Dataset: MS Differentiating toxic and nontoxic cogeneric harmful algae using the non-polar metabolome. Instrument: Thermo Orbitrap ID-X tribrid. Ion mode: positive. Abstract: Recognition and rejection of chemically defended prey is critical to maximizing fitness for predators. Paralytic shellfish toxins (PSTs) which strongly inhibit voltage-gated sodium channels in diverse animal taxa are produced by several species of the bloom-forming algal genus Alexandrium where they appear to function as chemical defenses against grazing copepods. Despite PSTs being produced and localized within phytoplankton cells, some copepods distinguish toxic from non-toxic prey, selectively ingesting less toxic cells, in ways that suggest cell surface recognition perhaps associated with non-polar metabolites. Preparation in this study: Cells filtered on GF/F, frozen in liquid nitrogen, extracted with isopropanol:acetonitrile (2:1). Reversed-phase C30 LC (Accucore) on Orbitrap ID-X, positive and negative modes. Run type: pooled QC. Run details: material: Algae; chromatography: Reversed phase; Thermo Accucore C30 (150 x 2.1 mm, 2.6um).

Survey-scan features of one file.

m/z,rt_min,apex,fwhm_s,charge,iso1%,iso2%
746.578,4.60,2.0e7,4,1,49,10
610.184,4.61,5.7e6,4,1,37,25
751.533,4.61,5.5e6,4,1,43,10
656.525,4.63,6.8e6,6,1,45,9
732.556,4.67,1.7e7,5,1,53,13
604.530,4.71,2.0e7,4,1,38,9
586.519,4.71,7.5e6,5,1,41,8
1054.653,4.72,5.3e6,7,1,75,25
453.478,4.78,6.2e7,5,1,32,5
540.583,4.78,2.7e7,5,1,36,7
554.598,4.78,1.7e7,5,1,38,8
905.949,4.78,9.2e6,4,1,57,13
908.239,4.78,6.0e6,4,1,69,44
687.496,4.79,7.4e6,5,1,48,12
611.465,4.79,5.5e6,5,1,42,9
920.697,4.80,7.6e7,4,1,65,21
682.541,4.80,4.0e7,4,1,48,11
606.509,4.80,1.9e7,4,1,40,8
1115.924,4.82,5.1e6,4,1,81,26
750.559,4.85,1.4e8,6,1,51,14
764.574,4.85,1.4e8,6,1,52,15
680.480,4.85,7.8e7,5,1,45,10
708.512,4.85,6.4e7,6,1,52,12
663.454,4.85,4.3e7,5,1,46,12
1413.005,4.85,2.9e7,4,1,101,49
632.525,4.85,1.8e7,5,1,44,8
1427.021,4.85,1.6e7,4,1,100,47
1342.927,4.85,1.4e7,4,1,96,46
1370.958,4.85,1.2e7,4,1,90,46
778.590,4.85,1.0e7,5,1,58,16
736.543,4.85,5.1e6,7,1,48,17
656.525,5.01,7.4e6,7,1,46,10
682.541,5.02,9.3e6,6,1,47,11
632.525,5.08,1.6e7,5,1,44,10
637.480,5.08,5.8e6,5,1,42,8
1146.326,5.13,1.0e7,4,1,111,98
658.541,5.15,4.8e6,6,1,44,11
684.203,5.16,1.3e7,4,1,54,34
922.713,5.19,1.3e8,5,1,62,21
719.593,5.22,6.3e6,5,1,46,10
906.682,5.27,1.2e8,4,1,62,19
613.480,5.27,1.8e7,4,1,39,9
1203.971,5.27,7.0e6,4,1,82,37
608.525,5.28,7.3e7,5,1,42,9
909.537,5.31,6.8e7,5,1,71,22
891.527,5.31,1.1e7,5,1,72,20
996.642,5.31,9.3e6,5,1,76,20
908.530,5.31,6.2e6,5,-,-,-
931.520,5.32,4.9e6,4,1,66,15
634.541,5.33,8.5e6,5,1,44,8
818.591,5.34,8.8e6,5,1,52,13
760.588,5.38,4.8e6,5,1,54,17
526.519,5.39,8.8e6,4,1,37,6
1304.003,5.40,5.3e6,6,1,105,48
756.635,5.40,5.0e6,6,1,45,16
686.572,5.41,1.4e7,7,1,46,12
856.666,5.41,8.4e6,6,1,61,21
313.274,5.41,5.4e6,6,1,22,-
658.541,5.42,2.9e8,6,1,46,11
663.496,5.42,3.0e7,7,1,42,10
641.514,5.42,8.2e6,5,1,42,9
982.257,5.42,5.4e6,8,1,79,64
925.532,5.42,4.0e7,4,1,74,19
774.609,5.44,7.4e6,5,1,53,13
684.556,5.46,1.5e8,5,1,50,11
689.511,5.48,1.6e7,6,1,44,11
712.588,5.48,9.8e6,6,1,48,11
810.603,5.51,2.3e7,5,1,58,18
610.483,5.52,6.0e6,4,1,42,9
930.679,5.65,6.3e6,5,1,58,22
908.698,5.66,3.1e8,5,1,62,20
584.525,5.67,9.8e6,4,1,40,8
589.480,5.68,9.0e6,5,1,38,7
1155.971,5.68,5.7e6,4,1,87,35
481.509,5.70,2.5e7,7,1,34,5
710.572,5.70,1.0e7,5,1,45,12
568.614,5.70,9.7e6,7,1,38,8
582.630,5.70,6.2e6,7,1,36,7
1220.345,5.72,1.4e7,4,1,106,104
660.556,5.73,1.2e7,5,1,49,10
939.548,5.76,5.4e7,6,1,72,23
1026.653,5.77,6.3e6,6,1,78,21
1040.669,5.77,4.7e6,6,1,83,28
898.713,5.83,1.4e7,4,1,58,20
758.222,5.86,1.7e7,4,1,73,47
610.541,5.88,7.2e6,4,1,39,10
1008.786,6.08,5.3e6,6,1,72,24
646.577,6.13,1.8e7,5,1,45,10
674.608,6.13,8.2e6,4,1,47,10
651.532,6.13,7.2e6,5,1,49,10
568.566,6.14,5.1e6,5,1,38,7
967.579,6.20,3.0e7,4,1,72,25
1054.684,6.20,6.4e6,5,1,80,28
1068.700,6.20,4.9e6,5,1,92,30
924.729,6.25,2.4e7,4,1,60,20
1294.364,6.25,9.1e6,4,1,126,-
884.697,6.29,1.8e7,4,1,57,16
943.499,6.32,5.0e6,5,1,73,39
686.572,6.34,1.4e7,5,1,48,11
878.629,6.40,1.2e7,4,1,65,22
967.579,6.42,1.4e7,4,1,73,22
832.241,6.45,2.5e7,4,1,79,51
591.496,6.46,5.1e6,3,1,34,8
1186.018,6.47,5.4e6,3,1,80,28
612.556,6.49,2.5e7,3,1,42,8
509.540,6.49,1.3e7,4,1,35,5
617.512,6.49,1.1e7,4,1,40,8
1212.034,6.49,7.2e6,4,1,86,39
1130.295,6.49,5.5e6,4,1,105,83
738.603,6.50,1.7e7,4,1,57,13
926.745,6.52,2.9e8,4,1,64,21
890.666,6.54,2.0e7,4,1,70,22
764.619,6.54,5.8e6,4,1,53,15
1368.383,6.56,1.1e7,4,1,121,-
880.645,6.58,4.1e7,4,1,65,20
910.713,6.58,4.0e7,3,1,64,21
698.608,6.58,6.2e6,4,1,49,14
908.677,6.58,5.8e6,4,1,68,20
986.802,6.60,6.2e6,3,1,65,25
916.724,6.61,6.6e6,3,1,58,19
1050.833,6.64,7.9e6,4,1,81,29
966.739,6.65,1.7e7,4,1,69,21
1036.818,6.65,1.2e7,4,1,74,27
992.755,6.66,8.6e6,3,1,62,11
1062.833,6.66,5.9e6,3,1,63,23
1094.754,6.68,3.3e7,3,1,67,23
830.630,6.69,8.6e6,3,1,63,19
906.661,6.70,4.7e7,4,1,65,23
1442.402,6.70,1.2e7,3,1,134,-
906.260,6.70,2.6e7,3,1,87,62
912.729,6.73,6.2e8,4,1,61,20
887.569,6.73,1.2e7,4,1,60,22
934.711,6.73,6.3e6,3,1,64,-
866.708,6.74,9.2e6,3,1,55,16
936.786,6.74,5.7e6,4,1,62,23
892.724,6.75,7.9e6,4,1,52,16
962.802,6.75,4.8e6,4,1,65,20
882.661,6.77,1.1e8,3,1,60,19
903.564,6.77,9.8e6,3,1,63,20
1094.787,6.77,5.4e6,4,1,81,28
952.739,6.78,8.9e6,3,1,62,19
714.603,6.79,1.2e7,4,1,52,12
932.677,6.80,3.9e8,4,1,67,24
908.677,6.80,3.6e7,4,1,65,20
1002.755,6.80,2.1e7,4,1,74,28
1516.421,6.80,1.5e7,3,1,128,-
960.708,6.80,8.6e6,4,1,70,24
937.631,6.80,6.7e6,4,1,72,-
920.677,6.80,5.7e6,4,1,75,-
1016.770,6.81,1.3e7,4,1,76,34
854.745,6.81,6.7e6,3,1,45,16
1278.333,6.81,6.3e6,4,1,113,102
1144.802,6.82,3.3e7,3,1,73,31
887.568,6.82,8.7e6,4,1,62,-
950.744,6.82,6.9e6,6,1,59,19
930.719,6.83,5.2e6,7,1,64,-
1007.289,6.84,5.3e6,4,1,88,64
1044.771,6.84,5.2e6,3,1,71,24
906.719,6.84,4.8e6,7,1,60,21
980.278,6.85,4.1e7,4,1,97,82
1000.760,6.85,9.3e6,7,1,67,20
884.676,6.86,8.6e7,3,1,65,21
954.755,6.86,7.6e6,4,1,70,19
1590.439,6.87,1.4e7,3,1,138,-
1122.785,6.87,1.2e7,4,1,70,22
934.692,6.88,2.7e8,3,1,66,23
1004.770,6.88,1.6e7,3,1,72,28
1018.786,6.88,1.0e7,3,1,69,30
962.723,6.88,6.3e6,4,1,57,21
939.647,6.88,4.9e6,4,1,63,-
832.645,6.90,1.9e8,4,1,60,16
902.723,6.90,1.7e7,4,1,63,20
916.739,6.91,9.2e6,4,1,67,23
1353.352,6.91,8.1e6,3,1,94,69
837.600,6.91,6.3e6,3,1,57,27
1352.351,6.91,5.9e6,3,-,-,-
984.765,6.91,5.1e6,6,1,74,23
858.661,6.92,1.3e7,3,1,56,-
932.734,6.92,9.3e6,6,1,66,-
871.574,6.94,1.0e7,4,1,58,17
1664.458,6.94,9.6e6,3,1,149,-
884.677,6.95,5.0e7,4,1,64,-
910.692,6.95,3.3e7,3,1,61,20
926.745,6.95,6.9e6,7,1,63,13
960.708,6.97,9.9e7,3,1,73,26
936.708,6.97,6.9e7,7,1,71,24
1054.297,6.98,3.7e7,3,1,99,82
920.755,6.98,1.4e7,3,1,64,19
990.833,6.98,1.0e7,4,1,59,21
894.740,6.98,8.7e6,4,1,59,18
904.739,6.98,8.5e6,3,1,58,21
840.729,6.98,7.3e6,4,1,53,17
1004.849,6.98,6.5e6,4,1,55,22
964.817,6.98,6.5e6,4,1,67,23
1081.308,6.98,5.1e6,3,1,108,77
918.755,6.98,5.0e6,4,1,67,-
834.661,6.99,9.1e7,3,1,57,17
860.676,7.00,7.5e6,4,1,61,-
1739.478,7.01,1.1e7,4,1,118,98
1738.477,7.02,6.0e6,4,-,-,-
